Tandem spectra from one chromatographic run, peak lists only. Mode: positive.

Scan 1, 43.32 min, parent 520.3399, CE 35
moz:184.112 | RelativeIntensity:32
moz:502.345 | RelativeIntensity:100

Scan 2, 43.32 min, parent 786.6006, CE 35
moz:387.447 | RelativeIntensity:13
moz:500.345 | RelativeIntensity:5
moz:502.571 | RelativeIntensity:4
moz:503.242 | RelativeIntensity:12
moz:504.317 | RelativeIntensity:100
moz:505.441 | RelativeIntensity:15
moz:520.278 | RelativeIntensity:8
moz:521.875 | RelativeIntensity:14
moz:522.526 | RelativeIntensity:5
moz:644.361 | RelativeIntensity:27
moz:645.460 | RelativeIntensity:14
moz:705.507 | RelativeIntensity:4
moz:750.216 | RelativeIntensity:9
moz:768.006 | RelativeIntensity:5

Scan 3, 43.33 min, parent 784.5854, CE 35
moz:353.307 | RelativeIntensity:18
moz:443.525 | RelativeIntensity:33
moz:502.350 | RelativeIntensity:100
moz:504.326 | RelativeIntensity:51
moz:520.454 | RelativeIntensity:66
moz:522.374 | RelativeIntensity:82
moz:578.558 | RelativeIntensity:16
moz:600.237 | RelativeIntensity:17
moz:628.556 | RelativeIntensity:22
moz:642.325 | RelativeIntensity:43
moz:643.354 | RelativeIntensity:38
moz:723.795 | RelativeIntensity:46
moz:724.531 | RelativeIntensity:73
moz:728.101 | RelativeIntensity:17

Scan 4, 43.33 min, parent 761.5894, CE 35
moz:476.353 | RelativeIntensity:54
moz:477.874 | RelativeIntensity:40
moz:478.518 | RelativeIntensity:47
moz:504.334 | RelativeIntensity:65
moz:507.490 | RelativeIntensity:46
moz:515.393 | RelativeIntensity:59
moz:522.330 | RelativeIntensity:100
moz:524.151 | RelativeIntensity:61
moz:525.423 | RelativeIntensity:94
moz:578.523 | RelativeIntensity:82
moz:581.537 | RelativeIntensity:74
moz:663.509 | RelativeIntensity:34
moz:722.823 | RelativeIntensity:52
moz:743.396 | RelativeIntensity:96

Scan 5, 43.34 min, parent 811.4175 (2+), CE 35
moz:666.150 | RelativeIntensity:31
moz:680.029 | RelativeIntensity:82
moz:680.847 | RelativeIntensity:16
moz:722.309 | RelativeIntensity:10
moz:723.084 | RelativeIntensity:16
moz:736.200 | RelativeIntensity:46
moz:736.986 | RelativeIntensity:100
moz:788.105 | RelativeIntensity:17
moz:793.613 | RelativeIntensity:10
moz:1065.380 | RelativeIntensity:11
moz:1066.345 | RelativeIntensity:11
moz:1164.441 | RelativeIntensity:23
moz:1165.463 | RelativeIntensity:25
moz:1222.424 | RelativeIntensity:15

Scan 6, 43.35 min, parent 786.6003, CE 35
moz:502.299 | RelativeIntensity:5
moz:503.387 | RelativeIntensity:4
moz:504.484 | RelativeIntensity:100
moz:505.432 | RelativeIntensity:6
moz:520.250 | RelativeIntensity:10
moz:522.111 | RelativeIntensity:67
moz:553.642 | RelativeIntensity:9
moz:577.839 | RelativeIntensity:6
moz:603.577 | RelativeIntensity:13
moz:644.628 | RelativeIntensity:18
moz:652.958 | RelativeIntensity:3
moz:660.549 | RelativeIntensity:5
moz:670.602 | RelativeIntensity:6
moz:768.436 | RelativeIntensity:4

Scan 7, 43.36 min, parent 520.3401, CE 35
moz:184.129 | RelativeIntensity:34
moz:502.309 | RelativeIntensity:100

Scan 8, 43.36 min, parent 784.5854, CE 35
moz:245.069 | RelativeIntensity:15
moz:502.388 | RelativeIntensity:100
moz:504.393 | RelativeIntensity:75
moz:520.365 | RelativeIntensity:30
moz:522.385 | RelativeIntensity:35
moz:556.045 | RelativeIntensity:12
moz:601.222 | RelativeIntensity:38
moz:642.315 | RelativeIntensity:46
moz:643.622 | RelativeIntensity:25
moz:710.176 | RelativeIntensity:19
moz:723.697 | RelativeIntensity:14
moz:724.535 | RelativeIntensity:56
moz:760.165 | RelativeIntensity:16
moz:765.724 | RelativeIntensity:14

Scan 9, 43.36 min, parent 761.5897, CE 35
moz:476.409 | RelativeIntensity:51
moz:477.039 | RelativeIntensity:38
moz:478.445 | RelativeIntensity:85
moz:479.329 | RelativeIntensity:87
moz:496.405 | RelativeIntensity:43
moz:497.399 | RelativeIntensity:51
moz:504.385 | RelativeIntensity:63
moz:505.414 | RelativeIntensity:100
moz:525.321 | RelativeIntensity:65
moz:527.161 | RelativeIntensity:59
moz:619.005 | RelativeIntensity:41
moz:620.367 | RelativeIntensity:68
moz:686.911 | RelativeIntensity:49
moz:743.538 | RelativeIntensity:57

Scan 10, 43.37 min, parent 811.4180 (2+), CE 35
moz:666.010 | RelativeIntensity:20
moz:679.784 | RelativeIntensity:28
moz:680.433 | RelativeIntensity:41
moz:722.594 | RelativeIntensity:18
moz:727.618 | RelativeIntensity:8
moz:736.574 | RelativeIntensity:100
moz:737.447 | RelativeIntensity:16
moz:788.015 | RelativeIntensity:13
moz:793.594 | RelativeIntensity:7
moz:1065.366 | RelativeIntensity:10
moz:1164.476 | RelativeIntensity:18
moz:1165.506 | RelativeIntensity:15
moz:1221.434 | RelativeIntensity:8
moz:1222.494 | RelativeIntensity:8

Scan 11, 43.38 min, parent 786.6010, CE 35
moz:396.074 | RelativeIntensity:4
moz:445.041 | RelativeIntensity:3
moz:502.034 | RelativeIntensity:5
moz:503.485 | RelativeIntensity:27
moz:504.384 | RelativeIntensity:100
moz:505.702 | RelativeIntensity:8
moz:506.349 | RelativeIntensity:13
moz:521.140 | RelativeIntensity:3
moz:522.316 | RelativeIntensity:40
moz:523.006 | RelativeIntensity:6
moz:524.382 | RelativeIntensity:4
moz:603.918 | RelativeIntensity:17
moz:645.352 | RelativeIntensity:22
moz:768.064 | RelativeIntensity:4

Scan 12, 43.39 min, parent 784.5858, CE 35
moz:502.298 | RelativeIntensity:100
moz:503.924 | RelativeIntensity:40
moz:504.714 | RelativeIntensity:13
moz:520.331 | RelativeIntensity:17
moz:521.893 | RelativeIntensity:13
moz:600.536 | RelativeIntensity:20
moz:601.255 | RelativeIntensity:12
moz:642.336 | RelativeIntensity:28
moz:643.355 | RelativeIntensity:47
moz:644.788 | RelativeIntensity:15
moz:723.396 | RelativeIntensity:21
moz:724.239 | RelativeIntensity:78
moz:725.346 | RelativeIntensity:32
moz:743.370 | RelativeIntensity:14

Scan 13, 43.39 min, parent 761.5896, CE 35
moz:385.174 | RelativeIntensity:24
moz:458.203 | RelativeIntensity:15
moz:478.374 | RelativeIntensity:24
moz:479.197 | RelativeIntensity:39
moz:496.080 | RelativeIntensity:21
moz:497.381 | RelativeIntensity:19
moz:504.299 | RelativeIntensity:37
moz:505.237 | RelativeIntensity:100
moz:506.127 | RelativeIntensity:20
moz:524.274 | RelativeIntensity:44
moz:563.227 | RelativeIntensity:17
moz:588.994 | RelativeIntensity:14
moz:645.949 | RelativeIntensity:23
moz:743.309 | RelativeIntensity:16

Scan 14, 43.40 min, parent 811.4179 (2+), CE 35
moz:666.035 | RelativeIntensity:25
moz:679.759 | RelativeIntensity:42
moz:680.472 | RelativeIntensity:41
moz:722.562 | RelativeIntensity:19
moz:727.715 | RelativeIntensity:9
moz:736.543 | RelativeIntensity:100
moz:737.462 | RelativeIntensity:17
moz:788.041 | RelativeIntensity:14
moz:793.565 | RelativeIntensity:8
moz:1065.433 | RelativeIntensity:12
moz:1164.401 | RelativeIntensity:23
moz:1165.443 | RelativeIntensity:17
moz:1221.455 | RelativeIntensity:11
moz:1222.504 | RelativeIntensity:10

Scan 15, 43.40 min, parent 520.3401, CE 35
moz:184.138 | RelativeIntensity:36
moz:502.263 | RelativeIntensity:100

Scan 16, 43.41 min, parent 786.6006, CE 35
moz:388.263 | RelativeIntensity:5
moz:389.150 | RelativeIntensity:5
moz:445.330 | RelativeIntensity:4
moz:502.468 | RelativeIntensity:7
moz:503.329 | RelativeIntensity:7
moz:504.418 | RelativeIntensity:100
moz:505.427 | RelativeIntensity:7
moz:521.254 | RelativeIntensity:14
moz:522.322 | RelativeIntensity:29
moz:602.554 | RelativeIntensity:3
moz:603.552 | RelativeIntensity:13
moz:688.417 | RelativeIntensity:3
moz:725.120 | RelativeIntensity:4
moz:740.752 | RelativeIntensity:2

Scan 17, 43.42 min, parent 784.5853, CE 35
moz:337.788 | RelativeIntensity:16
moz:445.388 | RelativeIntensity:24
moz:502.350 | RelativeIntensity:60
moz:504.350 | RelativeIntensity:100
moz:520.603 | RelativeIntensity:16
moz:559.138 | RelativeIntensity:29
moz:601.644 | RelativeIntensity:21
moz:642.508 | RelativeIntensity:44
moz:643.509 | RelativeIntensity:78
moz:671.487 | RelativeIntensity:19
moz:685.614 | RelativeIntensity:18
moz:699.407 | RelativeIntensity:20
moz:724.376 | RelativeIntensity:84
moz:725.459 | RelativeIntensity:23

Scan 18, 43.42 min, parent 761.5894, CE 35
moz:265.275 | RelativeIntensity:18
moz:458.186 | RelativeIntensity:31
moz:476.778 | RelativeIntensity:30
moz:479.209 | RelativeIntensity:24
moz:496.008 | RelativeIntensity:38
moz:497.288 | RelativeIntensity:36
moz:504.137 | RelativeIntensity:21
moz:505.546 | RelativeIntensity:100
moz:506.375 | RelativeIntensity:45
moz:507.358 | RelativeIntensity:27
moz:525.524 | RelativeIntensity:53
moz:631.523 | RelativeIntensity:22
moz:700.454 | RelativeIntensity:41
moz:743.188 | RelativeIntensity:58

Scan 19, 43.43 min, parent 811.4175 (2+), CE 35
moz:665.710 | RelativeIntensity:12
moz:666.484 | RelativeIntensity:15
moz:680.025 | RelativeIntensity:70
moz:680.981 | RelativeIntensity:10
moz:722.617 | RelativeIntensity:19
moz:736.577 | RelativeIntensity:100
moz:737.378 | RelativeIntensity:13
moz:788.108 | RelativeIntensity:18
moz:793.557 | RelativeIntensity:8
moz:1065.334 | RelativeIntensity:9
moz:1164.444 | RelativeIntensity:19
moz:1165.422 | RelativeIntensity:15
moz:1221.396 | RelativeIntensity:10
moz:1222.449 | RelativeIntensity:9

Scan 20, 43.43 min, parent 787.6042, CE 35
moz:380.468 | RelativeIntensity:8
moz:393.092 | RelativeIntensity:9
moz:404.978 | RelativeIntensity:7
moz:445.192 | RelativeIntensity:8
moz:478.014 | RelativeIntensity:10
moz:504.369 | RelativeIntensity:100
moz:505.463 | RelativeIntensity:30
moz:521.674 | RelativeIntensity:7
moz:522.409 | RelativeIntensity:49
moz:523.334 | RelativeIntensity:27
moz:604.402 | RelativeIntensity:18
moz:615.198 | RelativeIntensity:14
moz:625.539 | RelativeIntensity:23
moz:733.377 | RelativeIntensity:7

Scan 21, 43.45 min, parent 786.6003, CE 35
moz:320.363 | RelativeIntensity:12
moz:387.298 | RelativeIntensity:8
moz:502.160 | RelativeIntensity:14
moz:504.284 | RelativeIntensity:100
moz:521.594 | RelativeIntensity:29
moz:522.336 | RelativeIntensity:65
moz:553.781 | RelativeIntensity:16
moz:557.799 | RelativeIntensity:7
moz:589.354 | RelativeIntensity:7
moz:601.198 | RelativeIntensity:14
moz:603.315 | RelativeIntensity:18
moz:644.319 | RelativeIntensity:18
moz:726.115 | RelativeIntensity:14
moz:767.993 | RelativeIntensity:24

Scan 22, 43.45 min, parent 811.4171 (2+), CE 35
moz:666.101 | RelativeIntensity:30
moz:680.043 | RelativeIntensity:100
moz:680.976 | RelativeIntensity:17
moz:722.634 | RelativeIntensity:31
moz:736.218 | RelativeIntensity:69
moz:736.924 | RelativeIntensity:99
moz:788.008 | RelativeIntensity:26
moz:793.197 | RelativeIntensity:9
moz:1065.390 | RelativeIntensity:13
moz:1066.415 | RelativeIntensity:9
moz:1164.431 | RelativeIntensity:26
moz:1165.423 | RelativeIntensity:21
moz:1221.543 | RelativeIntensity:13
moz:1222.486 | RelativeIntensity:13

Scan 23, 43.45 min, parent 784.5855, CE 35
moz:502.253 | RelativeIntensity:100
moz:503.024 | RelativeIntensity:19
moz:504.387 | RelativeIntensity:62
moz:520.243 | RelativeIntensity:29
moz:522.499 | RelativeIntensity:28
moz:601.652 | RelativeIntensity:34
moz:642.523 | RelativeIntensity:67
moz:643.483 | RelativeIntensity:60
moz:653.829 | RelativeIntensity:37
moz:699.349 | RelativeIntensity:33
moz:723.812 | RelativeIntensity:24
moz:724.429 | RelativeIntensity:80
moz:748.379 | RelativeIntensity:25
moz:749.186 | RelativeIntensity:23

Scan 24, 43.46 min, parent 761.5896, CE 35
moz:327.351 | RelativeIntensity:23
moz:477.362 | RelativeIntensity:68
moz:479.503 | RelativeIntensity:54
moz:496.184 | RelativeIntensity:55
moz:497.454 | RelativeIntensity:64
moz:504.211 | RelativeIntensity:76
moz:505.347 | RelativeIntensity:57
moz:506.372 | RelativeIntensity:28
moz:507.499 | RelativeIntensity:27
moz:525.394 | RelativeIntensity:100
moz:620.514 | RelativeIntensity:69
moz:628.480 | RelativeIntensity:31
moz:711.439 | RelativeIntensity:22
moz:743.256 | RelativeIntensity:43

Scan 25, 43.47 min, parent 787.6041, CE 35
moz:422.913 | RelativeIntensity:15
moz:504.219 | RelativeIntensity:100
moz:505.389 | RelativeIntensity:72
moz:507.450 | RelativeIntensity:7
moz:522.184 | RelativeIntensity:38
moz:523.596 | RelativeIntensity:30
moz:534.281 | RelativeIntensity:8
moz:549.520 | RelativeIntensity:13
moz:580.855 | RelativeIntensity:7
moz:603.492 | RelativeIntensity:15
moz:604.537 | RelativeIntensity:19
moz:645.334 | RelativeIntensity:17
moz:674.390 | RelativeIntensity:8
moz:706.229 | RelativeIntensity:9

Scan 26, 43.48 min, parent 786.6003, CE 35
moz:317.221 | RelativeIntensity:22
moz:445.452 | RelativeIntensity:41
moz:502.226 | RelativeIntensity:16
moz:504.311 | RelativeIntensity:100
moz:505.080 | RelativeIntensity:43
moz:522.100 | RelativeIntensity:78
moz:523.533 | RelativeIntensity:26
moz:559.005 | RelativeIntensity:52
moz:624.114 | RelativeIntensity:23
moz:644.330 | RelativeIntensity:43
moz:645.143 | RelativeIntensity:22
moz:750.245 | RelativeIntensity:30
moz:764.284 | RelativeIntensity:32
moz:767.757 | RelativeIntensity:56

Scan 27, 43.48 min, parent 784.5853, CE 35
moz:366.289 | RelativeIntensity:7
moz:502.452 | RelativeIntensity:97
moz:503.457 | RelativeIntensity:12
moz:504.304 | RelativeIntensity:40
moz:520.296 | RelativeIntensity:15
moz:553.320 | RelativeIntensity:23
moz:564.294 | RelativeIntensity:11
moz:601.697 | RelativeIntensity:28
moz:622.000 | RelativeIntensity:14
moz:642.342 | RelativeIntensity:38
moz:643.432 | RelativeIntensity:54
moz:701.745 | RelativeIntensity:9
moz:724.301 | RelativeIntensity:100
moz:751.752 | RelativeIntensity:16

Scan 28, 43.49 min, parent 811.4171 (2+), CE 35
moz:666.113 | RelativeIntensity:23
moz:680.075 | RelativeIntensity:74
moz:680.953 | RelativeIntensity:12
moz:722.299 | RelativeIntensity:10
moz:723.044 | RelativeIntensity:14
moz:727.991 | RelativeIntensity:10
moz:736.633 | RelativeIntensity:100
moz:737.452 | RelativeIntensity:23
moz:788.205 | RelativeIntensity:17
moz:1065.412 | RelativeIntensity:9
moz:1164.478 | RelativeIntensity:18
moz:1165.483 | RelativeIntensity:16
moz:1221.589 | RelativeIntensity:9
moz:1222.543 | RelativeIntensity:11

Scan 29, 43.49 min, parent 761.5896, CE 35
moz:419.396 | RelativeIntensity:30
moz:478.456 | RelativeIntensity:24
moz:479.446 | RelativeIntensity:36
moz:496.338 | RelativeIntensity:39
moz:497.456 | RelativeIntensity:39
moz:504.717 | RelativeIntensity:44
moz:505.501 | RelativeIntensity:100
moz:506.366 | RelativeIntensity:49
moz:524.390 | RelativeIntensity:44
moz:525.379 | RelativeIntensity:28
moz:592.578 | RelativeIntensity:17
moz:620.554 | RelativeIntensity:43
moz:663.411 | RelativeIntensity:31
moz:681.575 | RelativeIntensity:19

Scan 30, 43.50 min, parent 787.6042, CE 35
moz:477.498 | RelativeIntensity:3
moz:504.265 | RelativeIntensity:100
moz:505.411 | RelativeIntensity:5
moz:507.220 | RelativeIntensity:3
moz:520.603 | RelativeIntensity:3
moz:522.247 | RelativeIntensity:28
moz:523.403 | RelativeIntensity:4
moz:524.211 | RelativeIntensity:3
moz:603.304 | RelativeIntensity:8
moz:604.025 | RelativeIntensity:5
moz:657.234 | RelativeIntensity:3
moz:692.490 | RelativeIntensity:3
moz:737.220 | RelativeIntensity:3
moz:759.795 | RelativeIntensity:5

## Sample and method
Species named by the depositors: Spinacia oleracea
Acquired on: LTQ-FT (Thermo Fisher Scientific)
This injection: cultivar: Nihon; tissue: leaf; organism: Spinacia oleracea; treatment: UV cut film
